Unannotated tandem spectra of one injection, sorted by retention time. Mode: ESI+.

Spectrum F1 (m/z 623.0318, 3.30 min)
|m/z (Th)|norm. int.|
|---:|---:|
|200.0323|398|
|271.2228|441|
|281.9339|374|
|321.1024|404|
|355.2205|392|
|455.9877|441|
|473.3116|392|
|495.9929|668|
|496.2585|362|
|496.8256|380|
|540.0058|999|
|541.0040|588|
|565.7026|435|
|623.0261|882|

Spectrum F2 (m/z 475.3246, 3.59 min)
|m/z (Th)|norm. int.|
|---:|---:|
|89.0590|47|
|136.0014|46|
|187.0199|52|
|217.1080|59|
|286.0405|50|
|295.1930|47|
|313.2091|53|
|323.0076|48|
|331.2157|85|
|373.0445|52|
|393.8176|48|
|457.3089|66|
|473.3282|108|
|475.3231|999|

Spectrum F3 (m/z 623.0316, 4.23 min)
|m/z (Th)|norm. int.|
|---:|---:|
|98.9922|305|
|171.1472|273|
|287.1279|277|
|288.9937|261|
|289.9363|273|
|418.9328|265|
|443.0778|269|
|455.9720|325|
|530.2551|341|
|540.0045|666|
|558.0188|602|
|620.9124|305|
|621.1353|281|
|623.0336|999|

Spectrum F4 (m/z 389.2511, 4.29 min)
|m/z (Th)|norm. int.|
|---:|---:|
|142.9809|173|
|149.0257|245|
|150.0280|132|
|184.9323|136|
|193.9859|148|
|200.9047|120|
|207.0256|118|
|229.0756|120|
|229.1178|127|
|311.1600|136|
|314.3521|146|
|367.3376|132|
|379.9913|143|
|389.2479|999|

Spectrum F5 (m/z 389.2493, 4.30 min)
|m/z (Th)|norm. int.|
|---:|---:|
|149.0200|436|
|161.0943|145|
|167.0397|141|
|199.1475|114|
|229.0666|125|
|246.9213|152|
|270.1238|118|
|276.0864|200|
|286.9797|143|
|321.1842|139|
|331.0274|123|
|341.2297|145|
|363.2380|118|
|389.2501|999|

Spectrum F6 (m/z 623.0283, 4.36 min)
|m/z (Th)|norm. int.|
|---:|---:|
|265.1512|365|
|289.9474|586|
|311.7317|489|
|316.9479|295|
|429.0347|317|
|439.9240|295|
|455.9808|349|
|474.7829|333|
|477.9853|349|
|481.2458|295|
|492.0292|322|
|540.0067|757|
|558.0184|806|
|623.0286|999|

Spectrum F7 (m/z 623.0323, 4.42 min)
|m/z (Th)|norm. int.|
|---:|---:|
|125.9944|643|
|173.0353|562|
|342.2354|544|
|393.9770|866|
|415.9719|794|
|416.0003|678|
|436.0012|580|
|475.9962|589|
|477.4509|607|
|477.9906|794|
|490.0868|553|
|540.0021|999|
|558.0110|633|
|623.0289|580|

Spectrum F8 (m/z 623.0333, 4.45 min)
|m/z (Th)|norm. int.|
|---:|---:|
|115.9584|424|
|126.0033|470|
|255.2465|424|
|289.9374|489|
|331.9524|653|
|476.0012|888|
|477.9848|444|
|480.8755|438|
|487.1164|535|
|498.9103|470|
|518.0686|418|
|540.0051|999|
|558.0118|568|
|623.0322|542|

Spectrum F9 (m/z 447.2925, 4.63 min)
|m/z (Th)|norm. int.|
|---:|---:|
|115.9605|103|
|128.9141|131|
|150.0354|100|
|169.9841|115|
|175.1388|109|
|219.0219|119|
|250.9485|100|
|266.0617|102|
|306.1588|93|
|327.0681|95|
|329.1949|97|
|334.2289|109|
|444.8455|110|
|447.2922|999|

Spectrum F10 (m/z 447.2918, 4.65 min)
|m/z (Th)|norm. int.|
|---:|---:|
|97.0261|79|
|112.0887|79|
|133.9734|88|
|136.9301|78|
|144.8768|85|
|151.0548|76|
|181.1374|107|
|226.8634|71|
|269.0009|90|
|281.0298|89|
|314.9267|89|
|339.0304|81|
|344.9287|76|
|447.2914|999|

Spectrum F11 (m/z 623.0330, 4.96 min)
|m/z (Th)|norm. int.|
|---:|---:|
|172.9490|484|
|204.7836|562|
|249.1066|523|
|269.9377|492|
|319.0894|500|
|333.9383|453|
|373.9721|757|
|384.0323|593|
|386.8384|476|
|444.5060|461|
|479.0029|484|
|517.2545|554|
|540.0136|999|
|623.0310|617|

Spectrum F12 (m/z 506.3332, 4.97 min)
|m/z (Th)|norm. int.|
|---:|---:|
|133.0226|184|
|168.0587|274|
|177.1149|245|
|194.1217|206|
|237.0418|231|
|250.1368|180|
|295.1054|260|
|300.1468|195|
|301.0222|198|
|304.9010|263|
|312.8420|184|
|331.2111|206|
|409.9326|296|
|506.3366|999|

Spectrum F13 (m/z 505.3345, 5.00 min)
|m/z (Th)|norm. int.|
|---:|---:|
|181.9894|81|
|191.0567|69|
|223.0354|55|
|288.9499|75|
|307.0430|72|
|326.0049|102|
|333.9528|80|
|368.7756|87|
|391.7924|66|
|413.8745|67|
|424.7716|55|
|460.1872|84|
|471.7820|74|
|505.3356|999|

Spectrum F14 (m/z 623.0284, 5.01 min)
|m/z (Th)|norm. int.|
|---:|---:|
|102.0294|381|
|123.9986|442|
|125.9933|469|
|310.9883|401|
|331.9531|571|
|455.9774|659|
|475.9788|516|
|477.9931|584|
|478.9986|673|
|483.3374|442|
|539.9991|999|
|541.0199|496|
|558.0085|666|
|623.0344|856|

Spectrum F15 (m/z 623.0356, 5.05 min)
|m/z (Th)|norm. int.|
|---:|---:|
|241.1700|291|
|290.9232|271|
|292.9238|316|
|348.4119|356|
|350.1209|247|
|353.9514|271|
|372.0237|243|
|395.0136|303|
|434.7692|251|
|459.5561|243|
|477.9883|263|
|494.0114|384|
|540.0070|789|
|623.0313|999|

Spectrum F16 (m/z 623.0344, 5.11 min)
|m/z (Th)|norm. int.|
|---:|---:|
|136.9395|419|
|168.0045|409|
|247.0744|309|
|247.9330|635|
|284.0372|298|
|324.9395|342|
|454.8251|342|
|475.9932|309|
|477.9835|359|
|523.9581|342|
|540.0088|999|
|560.0052|309|
|563.1663|309|
|623.0305|983|

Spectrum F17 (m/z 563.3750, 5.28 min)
|m/z (Th)|norm. int.|
|---:|---:|
|88.0749|95|
|115.0761|92|
|117.9967|119|
|118.0701|102|
|175.0363|83|
|181.0949|83|
|199.9958|116|
|285.2650|99|
|342.8831|105|
|370.7903|87|
|475.9493|105|
|506.6844|84|
|557.7357|97|
|563.3734|999|

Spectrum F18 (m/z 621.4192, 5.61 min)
|m/z (Th)|norm. int.|
|---:|---:|
|115.9991|216|
|151.9872|231|
|207.9849|224|
|273.9172|242|
|279.1768|212|
|333.9454|231|
|351.9645|227|
|355.9776|265|
|391.9653|224|
|475.9923|328|
|477.9896|317|
|540.0049|634|
|558.0089|525|
|621.4249|999|

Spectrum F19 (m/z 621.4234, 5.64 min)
|m/z (Th)|norm. int.|
|---:|---:|
|155.0983|440|
|182.9830|430|
|218.9425|333|
|221.1364|349|
|319.2386|338|
|393.9714|569|
|415.9707|387|
|452.1584|381|
|477.9869|408|
|493.6934|419|
|520.0116|344|
|534.0171|392|
|540.0054|999|
|558.0099|800|

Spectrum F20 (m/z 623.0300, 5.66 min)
|m/z (Th)|norm. int.|
|---:|---:|
|205.9745|454|
|232.9189|357|
|272.9116|363|
|310.9498|370|
|322.0579|389|
|375.0283|422|
|399.0739|422|
|403.7138|454|
|413.9716|422|
|468.9968|370|
|507.7723|389|
|540.0001|914|
|621.4230|383|
|623.0348|999|

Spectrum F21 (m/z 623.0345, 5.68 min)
|m/z (Th)|norm. int.|
|---:|---:|
|98.1121|469|
|157.0279|523|
|270.9840|546|
|274.9317|484|
|334.1527|476|
|400.1748|469|
|415.8342|538|
|468.5105|484|
|477.9873|761|
|523.1534|538|
|540.0020|561|
|541.0084|599|
|558.0267|576|
|623.0293|999|

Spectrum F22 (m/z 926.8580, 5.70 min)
|m/z (Th)|norm. int.|
|---:|---:|
|504.3156|92|
|782.5980|85|
|813.0016|63|
|876.1295|66|
|878.6084|76|
|889.1520|72|
|891.0143|68|
|906.9583|61|
|922.0110|710|
|922.9316|85|
|923.0169|999|
|924.0109|133|
|924.1564|77|
|925.0133|124|

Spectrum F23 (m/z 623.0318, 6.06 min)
|m/z (Th)|norm. int.|
|---:|---:|
|146.0878|475|
|164.9268|419|
|329.9687|440|
|362.8405|447|
|369.1804|489|
|393.9681|999|
|415.9787|461|
|475.9930|587|
|477.0992|489|
|477.9830|601|
|510.8094|419|
|547.0735|447|
|558.0206|433|
|623.0305|894|

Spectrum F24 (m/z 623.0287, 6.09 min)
|m/z (Th)|norm. int.|
|---:|---:|
|282.9229|671|
|343.1371|549|
|414.0565|516|
|435.0099|508|
|437.1602|524|
|441.0885|508|
|477.9922|516|
|497.4728|475|
|540.0014|999|
|558.0143|770|
|559.0228|516|
|567.0984|508|
|620.9128|647|
|623.0345|860|

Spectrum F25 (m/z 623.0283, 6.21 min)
|m/z (Th)|norm. int.|
|---:|---:|
|89.0627|542|
|136.0084|652|
|249.9891|525|
|284.0073|500|
|332.9518|652|
|350.9473|508|
|351.9572|855|
|477.9917|999|
|480.0173|567|
|540.0062|567|
|541.0122|500|
|585.4035|550|
|610.7013|508|
|623.0330|838|

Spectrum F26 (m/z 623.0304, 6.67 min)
|m/z (Th)|norm. int.|
|---:|---:|
|167.0627|416|
|247.9405|339|
|249.0122|398|
|263.1512|351|
|329.9431|381|
|373.1597|339|
|455.9825|488|
|456.0147|369|
|475.9850|345|
|477.9847|404|
|540.0108|642|
|546.9288|398|
|558.0120|636|
|623.0251|999|

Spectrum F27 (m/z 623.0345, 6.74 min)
|m/z (Th)|norm. int.|
|---:|---:|
|133.0844|391|
|159.1147|322|
|177.0644|327|
|205.0082|379|
|277.0747|327|
|296.3050|316|
|302.1542|333|
|308.9685|345|
|350.1689|322|
|413.9725|494|
|477.9817|953|
|540.0039|999|
|558.0207|752|
|623.0258|999|

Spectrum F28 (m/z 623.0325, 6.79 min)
|m/z (Th)|norm. int.|
|---:|---:|
|140.8850|381|
|184.9540|369|
|286.9898|339|
|341.2064|436|
|393.9673|375|
|415.9748|987|
|477.9853|708|
|540.0024|841|
|540.1396|381|
|541.0039|357|
|558.0107|363|
|568.6093|375|
|620.3578|363|
|623.0233|999|

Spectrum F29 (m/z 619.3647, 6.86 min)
|m/z (Th)|norm. int.|
|---:|---:|
|133.0822|235|
|135.0802|264|
|217.9082|248|
|228.9132|260|
|289.9508|252|
|351.9631|231|
|405.0168|227|
|437.1848|227|
|477.9794|248|
|478.9635|239|
|539.9639|231|
|540.0179|421|
|590.3048|227|
|619.3716|999|

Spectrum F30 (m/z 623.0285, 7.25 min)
|m/z (Th)|norm. int.|
|---:|---:|
|186.9681|583|
|269.0597|762|
|290.9333|574|
|305.1230|554|
|332.9869|554|
|357.1637|623|
|365.1462|564|
|394.8436|712|
|413.2273|564|
|475.9974|623|
|477.9881|999|
|540.0020|791|
|540.9991|682|
|621.4325|643|

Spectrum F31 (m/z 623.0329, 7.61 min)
|m/z (Th)|norm. int.|
|---:|---:|
|137.0256|740|
|261.1140|693|
|266.1655|799|
|274.9315|729|
|383.1834|693|
|411.2457|717|
|444.8874|658|
|475.9873|693|
|477.9769|999|
|536.5557|823|
|540.0015|717|
|595.9743|846|
|619.4569|882|
|623.0342|929|

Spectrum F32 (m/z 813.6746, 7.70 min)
|m/z (Th)|norm. int.|
|---:|---:|
|144.1027|124|
|184.0722|999|
|185.0756|118|
|207.9948|102|
|291.2555|112|
|333.1574|114|
|345.2316|129|
|413.1949|122|
|497.3438|122|
|605.3478|116|
|631.5579|108|
|704.1318|145|
|727.3886|116|
|810.6275|108|

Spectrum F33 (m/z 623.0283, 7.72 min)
|m/z (Th)|norm. int.|
|---:|---:|
|166.0904|299|
|197.0797|422|
|216.9233|262|
|233.0947|278|
|244.9821|283|
|245.9373|309|
|247.9938|376|
|280.8399|304|
|285.1875|299|
|361.2592|294|
|373.9701|283|
|477.9850|304|
|540.0164|999|
|619.4218|309|

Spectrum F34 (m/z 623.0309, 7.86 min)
|m/z (Th)|norm. int.|
|---:|---:|
|95.0838|475|
|125.9922|451|
|197.0798|451|
|269.9997|548|
|295.0609|588|
|337.0149|508|
|351.9518|548|
|450.2749|475|
|472.3606|491|
|540.0083|814|
|558.0175|741|
|619.4371|524|
|620.4238|491|
|623.0352|999|

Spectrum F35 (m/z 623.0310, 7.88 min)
|m/z (Th)|norm. int.|
|---:|---:|
|185.0298|752|
|191.1777|659|
|204.0645|682|
|243.0198|705|
|245.9416|659|
|274.9317|705|
|340.2232|752|
|426.3179|999|
|455.9855|835|
|477.9915|870|
|478.9813|646|
|540.0030|835|
|579.4641|752|
|623.0273|823|

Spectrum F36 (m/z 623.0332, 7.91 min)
|m/z (Th)|norm. int.|
|---:|---:|
|183.9685|249|
|227.1272|237|
|237.2898|220|
|292.3015|245|
|312.2586|261|
|349.9684|241|
|353.9552|232|
|393.9686|224|
|437.2183|220|
|478.0047|257|
|540.0088|510|
|542.0310|228|
|558.0314|314|
|623.0301|999|

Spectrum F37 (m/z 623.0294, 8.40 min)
|m/z (Th)|norm. int.|
|---:|---:|
|129.0541|543|
|296.3052|525|
|297.2401|534|
|300.7015|534|
|315.6683|551|
|331.9475|482|
|353.9477|525|
|371.7592|577|
|477.9813|913|
|540.0034|999|
|619.4521|637|
|620.4387|525|
|621.4742|543|
|623.0306|569|

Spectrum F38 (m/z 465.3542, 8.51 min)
|m/z (Th)|norm. int.|
|---:|---:|
|105.8680|82|
|140.1522|110|
|198.9372|82|
|198.9612|91|
|244.1055|84|
|265.1060|82|
|269.1316|78|
|301.0566|91|
|315.1316|107|
|353.2260|113|
|354.2183|84|
|368.3557|105|
|420.3867|107|
|465.3547|999|

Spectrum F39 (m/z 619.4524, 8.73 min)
|m/z (Th)|norm. int.|
|---:|---:|
|108.0864|496|
|110.1025|496|
|133.0868|456|
|149.9452|448|
|209.1274|519|
|287.9503|440|
|289.1390|606|
|349.9794|535|
|351.9681|527|
|358.1487|480|
|393.9695|661|
|457.9975|503|
|475.2336|464|
|540.0132|999|

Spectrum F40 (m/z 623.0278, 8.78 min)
|m/z (Th)|norm. int.|
|---:|---:|
|228.0807|257|
|323.2860|279|
|457.9658|257|
|477.9904|327|
|540.0065|999|
|549.2141|266|
|558.0092|297|
|574.3593|301|
|583.3701|275|
|589.5418|284|
|619.3509|288|
|619.4319|253|
|620.3841|284|
|623.0289|493|

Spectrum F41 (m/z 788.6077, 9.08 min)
|m/z (Th)|norm. int.|
|---:|---:|
|117.0957|185|
|140.0697|128|
|177.1121|130|
|184.0723|999|
|225.2614|137|
|261.1332|128|
|265.1609|142|
|270.3100|169|
|360.2208|133|
|371.2072|128|
|406.3285|239|
|439.9657|128|
|605.5483|158|
|785.5306|133|

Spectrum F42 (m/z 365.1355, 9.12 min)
|m/z (Th)|norm. int.|
|---:|---:|
|49.9771|753|
|101.0619|852|
|109.1056|999|
|135.1172|884|
|177.0989|868|
|184.1734|639|
|199.1475|622|
|199.8045|557|
|240.1307|753|
|242.0908|655|
|271.1376|704|
|285.1275|720|

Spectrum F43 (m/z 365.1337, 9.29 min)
|m/z (Th)|norm. int.|
|---:|---:|
|85.1041|802|
|133.0981|606|
|149.0251|999|
|149.1331|819|
|184.1732|868|
|196.0929|917|
|209.1272|590|
|223.1211|475|
|307.2480|917|
|312.3144|704|
|324.3195|557|

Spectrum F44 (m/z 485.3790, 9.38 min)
|m/z (Th)|norm. int.|
|---:|---:|
|96.0847|76|
|99.0417|92|
|187.1340|76|
|195.1200|86|
|210.2242|73|
|217.0463|73|
|244.9572|86|
|257.0854|122|
|299.1246|77|
|351.1780|82|
|358.3068|91|
|421.2348|71|
|483.5164|67|
|485.3807|999|

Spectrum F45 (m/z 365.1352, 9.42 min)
|m/z (Th)|norm. int.|
|---:|---:|
|111.0431|419|
|133.0409|999|
|149.0215|851|
|149.1332|876|
|151.0279|555|
|218.8746|691|
|225.1778|579|
|260.8827|370|
|265.0670|456|
|293.2060|456|
|324.3340|395|
|338.3407|321|
|363.1924|481|
|365.1382|592|

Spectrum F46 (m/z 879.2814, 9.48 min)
|m/z (Th)|norm. int.|
|---:|---:|
|172.1225|121|
|175.1308|119|
|285.9097|143|
|352.2885|119|
|471.0176|143|
|471.1053|999|
|472.1094|345|
|472.1616|114|
|473.1031|561|
|530.9890|128|
|550.4866|121|
|564.6342|132|
|675.6091|134|
|877.2175|147|

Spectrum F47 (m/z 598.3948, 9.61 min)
|m/z (Th)|norm. int.|
|---:|---:|
|89.0739|242|
|117.0932|227|
|145.0755|200|
|210.1144|209|
|291.2249|284|
|333.1972|230|
|423.1175|218|
|465.2496|242|
|505.3332|200|
|562.9630|227|
|595.3899|239|
|596.3867|487|
|596.5953|236|
|598.3968|999|

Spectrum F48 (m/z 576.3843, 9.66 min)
|m/z (Th)|norm. int.|
|---:|---:|
|81.0727|104|
|117.0891|100|
|131.0646|104|
|155.1872|115|
|166.0955|143|
|175.0465|125|
|211.1242|104|
|287.1377|111|
|336.2485|107|
|415.3513|107|
|435.2911|105|
|574.3831|113|
|574.4438|108|
|576.3840|999|

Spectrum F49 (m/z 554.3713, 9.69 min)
|m/z (Th)|norm. int.|
|---:|---:|
|205.2017|81|
|221.1379|97|
|276.1621|83|
|314.2356|86|
|513.4190|150|
|516.9509|86|
|545.2470|82|
|551.3655|138|
|551.6282|169|
|552.3491|148|
|552.3868|131|
|552.5732|90|
|552.7023|82|
|554.3696|999|

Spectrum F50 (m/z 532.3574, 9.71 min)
|m/z (Th)|norm. int.|
|---:|---:|
|102.0675|146|
|140.0673|129|
|157.0800|127|
|161.0942|133|
|188.0977|127|
|223.9712|138|
|253.2872|131|
|337.1605|135|
|387.2485|144|
|461.3344|146|
|529.2905|155|
|529.4431|152|
|530.4277|176|
|532.3585|999|

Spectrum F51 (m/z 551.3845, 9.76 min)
|m/z (Th)|norm. int.|
|---:|---:|
|157.1523|109|
|177.1136|256|
|188.1099|198|
|211.0896|97|
|221.1361|189|
|306.0194|99|
|417.2455|114|
|548.3831|106|
|549.2278|103|
|549.3715|191|
|549.3983|137|
|549.4554|154|
|549.4886|120|
|551.3909|999|

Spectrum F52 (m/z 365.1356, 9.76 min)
|m/z (Th)|norm. int.|
|---:|---:|
|95.0895|500|
|109.1014|468|
|109.1180|500|
|125.8850|553|
|128.0622|521|
|183.1862|999|
|215.1379|436|
|300.1223|521|
|301.2944|446|
|316.0212|542|
|327.1900|457|
|346.2738|436|
|350.3375|574|
|363.2833|436|

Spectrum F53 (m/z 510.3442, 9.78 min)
|m/z (Th)|norm. int.|
|---:|---:|
|105.0676|124|
|117.0504|134|
|151.0963|140|
|185.1837|121|
|188.1086|166|
|190.9109|143|
|227.2348|138|
|254.2467|175|
|283.2642|162|
|343.1219|126|
|469.3330|204|
|507.3255|352|
|507.3622|187|
|510.3430|999|

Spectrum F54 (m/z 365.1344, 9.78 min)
|m/z (Th)|norm. int.|
|---:|---:|
|117.0763|691|
|117.1193|425|
|143.0902|872|
|147.1130|425|
|167.1372|489|
|183.0796|404|
|184.8862|553|
|186.1805|648|
|201.1639|531|
|235.2178|999|
|283.1097|478|
|291.1536|691|
|358.7394|414|
|363.2681|606|

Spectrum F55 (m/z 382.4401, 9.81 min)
|m/z (Th)|norm. int.|
|---:|---:|
|97.0242|154|
|109.0994|147|
|111.0829|114|
|125.0900|112|
|127.0318|152|
|135.1244|167|
|214.2598|154|
|215.2576|120|
|259.1422|140|
|259.1741|134|
|269.0303|149|
|289.2099|118|
|324.3274|290|
|382.4374|999|

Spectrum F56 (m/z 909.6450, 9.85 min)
|m/z (Th)|norm. int.|
|---:|---:|
|215.1497|129|
|233.1675|151|
|285.2815|119|
|291.2249|137|
|294.6784|119|
|325.8646|135|
|376.2108|117|
|413.2728|212|
|467.2114|117|
|519.4446|123|
|590.6912|139|
|873.7823|129|
|907.6295|228|
|909.6444|999|

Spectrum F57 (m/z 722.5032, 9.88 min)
|m/z (Th)|norm. int.|
|---:|---:|
|133.0900|142|
|244.1643|157|
|326.1624|140|
|329.1960|129|
|414.2704|144|
|496.2760|189|
|551.3290|236|
|607.3865|197|
|608.3909|161|
|663.4479|227|
|664.4601|129|
|685.4347|999|
|720.5051|136|
|722.4973|155|

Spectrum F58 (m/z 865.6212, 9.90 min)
|m/z (Th)|norm. int.|
|---:|---:|
|115.0780|107|
|133.0936|107|
|175.1334|172|
|177.1117|105|
|201.0736|131|
|205.1548|122|
|231.1549|109|
|237.1364|107|
|239.0966|113|
|456.1612|118|
|469.2673|115|
|493.7546|124|
|863.4965|135|
|865.6202|999|

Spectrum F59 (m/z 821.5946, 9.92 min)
|m/z (Th)|norm. int.|
|---:|---:|
|108.0884|72|
|117.0901|74|
|185.0775|67|
|213.1133|66|
|221.1302|63|
|229.1476|75|
|239.1734|88|
|365.7844|69|
|386.3727|71|
|633.5997|64|
|760.5429|65|
|773.4808|70|
|802.7394|69|
|821.5919|999|

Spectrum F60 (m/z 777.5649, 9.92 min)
|m/z (Th)|norm. int.|
|---:|---:|
|117.0916|90|
|131.0330|92|
|175.1307|119|
|186.1185|163|
|193.0980|107|
|200.1220|173|
|214.1128|94|
|306.1619|85|
|338.0992|98|
|388.3228|158|
|389.2540|85|
|413.2654|92|
|415.1852|90|
|777.5712|999|

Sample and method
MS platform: maXis
Sample: run type: blank
Data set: CF Strains Todd Hewitt Agar
